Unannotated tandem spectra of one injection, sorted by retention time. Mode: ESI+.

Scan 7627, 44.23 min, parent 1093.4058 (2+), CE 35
# tall, 50-100%
1743.7898,1957.0985,1977.8405
# medium, 15-50%
1938.6863,1943.6730,1955.5222,1966.4264,1968.0756,1997.4929,1998.3518

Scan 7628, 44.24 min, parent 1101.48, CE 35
# tall, 50-100%
979.7556,992.1904,1071.3857,1076.5322,1083.1571
# medium, 15-50%
725.0544,742.5258,901.5637,1039.1821,1051.3669

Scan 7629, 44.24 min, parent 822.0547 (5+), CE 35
# tall, 50-100%
863.9108,1947.5941
# medium, 15-50%
653.3644,778.2267,1001.2089,1910.1926,1966.6677,1985.1632,1998.4442
# short, 0-15%
796.7945

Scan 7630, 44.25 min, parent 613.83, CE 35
# tall, 50-100%
435.1586,493.3359,595.3617,601.9558,604.3608
# medium, 15-50%
301.2897,465.6743,502.8416,517.2565,596.6523

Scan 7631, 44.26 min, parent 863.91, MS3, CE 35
# tall, 50-100%
807.4764
# medium, 15-50%
808.1428,808.9022
# short, 0-15%
517.0593,713.5045,756.9933,811.8389,834.7610

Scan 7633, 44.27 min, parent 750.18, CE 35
# tall, 50-100%
713.6474,719.8784,727.8783
# medium, 15-50%
649.0505,681.3284,686.6951,695.8884,731.7111,732.3710,739.0834

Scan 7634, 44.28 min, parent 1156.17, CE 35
# tall, 50-100%
543.2728,556.4040,668.3353,817.0291,829.0994,1102.7500,1138.7620
# medium, 15-50%
451.5376,675.2917,999.4485

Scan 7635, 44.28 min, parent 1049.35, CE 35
# tall, 50-100%
583.3124,796.2875,806.0222,824.7512,839.4186,846.9076,939.6678,1018.1501,1021.3356
# medium, 15-50%
826.6288

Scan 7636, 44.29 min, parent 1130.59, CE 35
# tall, 50-100%
1005.8058,1038.0885,1102.8473
# medium, 15-50%
454.1288,773.7877,855.4719,894.3114,1013.0441,1032.7793,1082.4768

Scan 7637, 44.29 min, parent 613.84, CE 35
# tall, 50-100%
602.3645,604.4714
# medium, 15-50%
531.5917,548.2029,573.1802,581.6064,592.3403,595.6924,599.3347,600.6467

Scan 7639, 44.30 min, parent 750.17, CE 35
# tall, 50-100%
727.7423
# medium, 15-50%
656.6974,682.9868,709.1997,713.5239,719.9330,720.9561,725.3979,734.3268
# short, 0-15%
731.1584

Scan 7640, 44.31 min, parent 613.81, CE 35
# tall, 50-100%
599.0192,599.9363,602.1783,604.2658
# medium, 15-50%
559.0273,571.7367,580.5377,589.9328,595.7165,597.4504

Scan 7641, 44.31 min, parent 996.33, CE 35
# tall, 50-100%
829.4562,872.5868,939.8846,948.8710,952.9446,957.6241,968.6321,976.6012,981.5159
# medium, 15-50%
972.2614

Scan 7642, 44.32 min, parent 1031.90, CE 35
# tall, 50-100%
722.5925,755.0192,1003.5140,1007.7273,1014.3962
# medium, 15-50%
693.4164,786.6583,930.6908,933.8947,938.3948

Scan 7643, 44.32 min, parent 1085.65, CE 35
# tall, 50-100%
747.9068,1067.6763
# medium, 15-50%
285.9485,428.0402,543.4834,644.3713,710.9930,839.5574,1050.1704,1068.8195

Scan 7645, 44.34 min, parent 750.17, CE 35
# tall, 50-100%
719.8648,727.6297
# medium, 15-50%
687.3596,711.7689,713.7236,715.2034,725.7019,728.5078,734.5867,736.8997

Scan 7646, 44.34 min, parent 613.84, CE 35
# tall, 50-100%
596.2349,599.7515
# medium, 15-50%
428.3643,429.9729,493.4952,592.4089,597.2102,601.7505,602.5164,604.6317

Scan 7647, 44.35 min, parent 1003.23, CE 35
# tall, 50-100%
943.0924,945.5415,958.5492,984.3611,985.1083
# medium, 15-50%
303.1947,372.8311,892.5730,905.0050,985.8027

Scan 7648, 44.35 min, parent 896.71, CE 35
# tall, 50-100%
770.7866,805.2032,839.6952,868.8367,873.3006
# medium, 15-50%
534.2889,650.5092,653.5418,722.5937,836.5922

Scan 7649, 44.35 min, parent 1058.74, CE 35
# tall, 50-100%
992.5702
# medium, 15-50%
429.1404,609.2870,685.7354,705.5648,772.7003,885.5353,922.5194,931.9508,1014.7380

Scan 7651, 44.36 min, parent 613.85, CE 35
# tall, 50-100%
444.2959,597.4514,599.7740,601.9199,604.3245,605.0827
# medium, 15-50%
493.4343,528.3943,564.7205,595.4156

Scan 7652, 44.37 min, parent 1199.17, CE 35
# tall, 50-100%
1108.3336,1169.5314,1175.8907
# medium, 15-50%
827.6704,1072.3722,1133.1233,1135.8101,1148.2567,1162.6923,1170.3347

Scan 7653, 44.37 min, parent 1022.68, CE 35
# tall, 50-100%
728.7054,737.6652,939.4015,967.9954,989.9121,995.9169,999.1803,1004.5061
# medium, 15-50%
901.9458,1003.0624

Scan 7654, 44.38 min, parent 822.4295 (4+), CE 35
# tall, 50-100%
1904.3284,1988.9657
# medium, 15-50%
1875.2395,1933.5154,1955.4426,1968.8363,1976.0553,1990.8905,1992.1193,1997.3275

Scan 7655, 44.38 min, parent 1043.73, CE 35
# tall, 50-100%
474.3301,570.5588,667.0466,677.2200
# medium, 15-50%
702.9547,783.0989,913.6492,964.2803,971.7913,1016.8235

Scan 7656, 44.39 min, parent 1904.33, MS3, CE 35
# tall, 50-100%
1874.8608
# medium, 15-50%
1801.9095
# short, 0-15%
1761.1039,1799.3927,1811.2437,1821.0616,1830.1136,1862.2325,1881.7620,1897.8500

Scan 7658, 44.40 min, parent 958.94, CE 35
# tall, 50-100%
780.9650,914.4937,930.1003
# medium, 15-50%
843.2009,875.0245,882.1927,935.5372,939.4819,941.5922,950.6922

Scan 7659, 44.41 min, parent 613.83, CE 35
# tall, 50-100%
493.2436,585.1307,599.7042
# medium, 15-50%
351.2766,389.0035,435.7064,484.4401,552.2303,592.2236,607.6767

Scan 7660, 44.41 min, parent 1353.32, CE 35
# tall, 50-100%
1191.5823,1314.6776
# medium, 15-50%
486.5393,749.1573,1104.5051,1128.9172,1274.5662,1316.2737,1323.7257,1340.7869

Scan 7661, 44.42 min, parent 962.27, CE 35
# tall, 50-100%
943.7026
# medium, 15-50%
639.0489,833.0248,861.7101,908.3010,918.7850,919.4013,945.9119,948.1483,949.6287

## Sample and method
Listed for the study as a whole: food metagenome, blank sample
Acquired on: LTQ-FT (Thermo Fisher Scientific)
This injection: food: Bread; organism: food metagenome
Dataset: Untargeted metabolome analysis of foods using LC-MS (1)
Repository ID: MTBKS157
